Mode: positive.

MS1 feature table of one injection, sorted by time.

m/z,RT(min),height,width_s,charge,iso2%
385.276,13.86,2.3e1,4,-,-
429.299,13.86,2.1e1,4,-,-
142.991,13.87,1.9e1,4,-,-
243.877,13.88,3.9e1,8,-,-
113.968,13.88,1.4e1,3,-,-
417.213,13.89,4.5e1,10,-,-
101.514,13.89,1.2e1,5,-,-
141.984,13.91,3.9e1,4,-,-
115.969,13.94,2.7e1,14,-,-
223.979,13.94,2.4e1,4,-,-
101.076,13.94,2.1e1,4,-,-
140.998,13.95,4.2e1,23,-,-
141.990,13.95,3.2e1,8,-,-
141.956,13.95,2.5e1,6,-,-
138.981,13.95,1.3e1,6,-,-
243.881,13.96,4.6e1,5,-,-
143.962,13.97,5.9e1,30,-,-
570.416,13.97,1.2e1,6,-,-
839.435,13.98,1.8e1,5,-,-
241.875,13.99,1.2e1,6,-,-
186.979,14.00,3.3e1,15,-,-
112.518,14.00,3.0e1,3,-,-
311.246,14.00,2.9e1,5,-,-
839.415,14.01,1.3e1,3,-,-
117.965,14.03,1.4e1,3,-,-
243.876,14.04,4.6e1,4,-,-
186.976,14.05,3.8e1,19,-,-
338.250,14.05,1.3e1,3,-,-
491.139,14.05,1.3e1,5,-,-
115.971,14.06,2.5e1,5,-,-
241.872,14.06,2.0e1,9,-,-
140.995,14.07,3.5e1,6,-,-
417.222,14.07,2.3e1,6,-,-
263.225,14.08,3.5e1,6,-,-
445.096,14.08,2.3e1,4,-,-
141.956,14.08,1.9e1,4,-,-
355.266,14.09,3.6e1,3,-,-
337.260,14.10,5.4e1,8,-,-
143.961,14.10,4.4e1,4,-,-
158.962,14.10,1.6e1,7,-,-
165.983,14.12,1.3e1,4,-,-
397.364,14.13,3.1e1,4,-,-
311.241,14.13,1.7e1,6,-,-
333.135,14.15,5.9e1,5,-,-
261.209,14.15,5.7e1,4,-,-
235.162,14.15,3.5e1,6,-,-
339.128,14.15,2.8e1,5,-,-
109.106,14.15,2.1e1,3,-,-
571.421,14.15,1.8e1,4,-,-
261.212,14.16,7.4e1,6,-,-
332.133,14.16,3.4e1,5,-,-
309.084,14.16,2.2e1,4,-,-
195.133,14.16,1.9e1,4,-,-
336.137,14.16,7.4e1,5,-,-
123.126,14.16,1.5e1,4,-,-
223.985,14.18,2.3e1,11,-,-
117.966,14.18,1.2e1,5,-,-
101.075,14.20,3.2e1,30,-,-
113.017,14.20,2.8e1,5,-,-
243.875,14.21,5.0e1,8,-,-
711.414,14.22,7.5e1,7,-,-
497.282,14.22,4.5e1,3,1,-
728.430,14.22,3.3e1,5,-,-
385.174,14.22,2.6e1,6,-,-
711.405,14.23,7.2e1,6,-,-
549.382,14.23,7.1e1,8,-,-
243.878,14.24,4.8e1,16,-,-
384.175,14.24,4.2e1,3,-,-
141.984,14.24,4.0e1,14,-,-
384.669,14.24,1.8e1,7,-,-
142.992,14.25,2.2e1,6,-,-
374.289,14.26,1.6e1,4,-,-
550.369,14.27,1.8e1,7,-,-
245.871,14.27,1.8e1,5,-,-
165.986,14.27,1.7e1,5,-,-
141.982,14.28,5.3e1,5,-,-
337.253,14.28,3.1e1,5,-,-
142.996,14.28,2.0e1,4,-,-
186.982,14.29,3.4e1,4,-,-
615.353,14.29,2.8e1,5,-,-
466.419,14.29,1.3e1,9,-,-
143.963,14.30,6.4e1,25,-,-
616.364,14.30,3.8e1,2,-,-
613.171,14.30,2.8e1,6,-,-
355.257,14.30,1.5e1,5,-,-
113.964,14.30,1.3e1,4,-,-
158.962,14.30,1.2e1,4,-,-
633.360,14.31,5.7e1,5,-,-
599.363,14.31,4.9e1,4,-,-
617.370,14.31,4.7e1,4,-,-
115.970,14.31,2.4e1,13,-,-
158.958,14.31,1.6e1,8,-,-
673.374,14.31,1.5e1,5,-,-
144.987,14.31,1.5e1,8,-,-
140.998,14.32,4.1e1,4,-,-
284.901,14.33,2.6e1,6,-,-
839.437,14.33,1.4e1,4,-,-
615.175,14.33,1.2e1,12,-,-
566.518,14.34,1.7e1,4,-,-
145.955,14.36,2.6e1,8,-,-
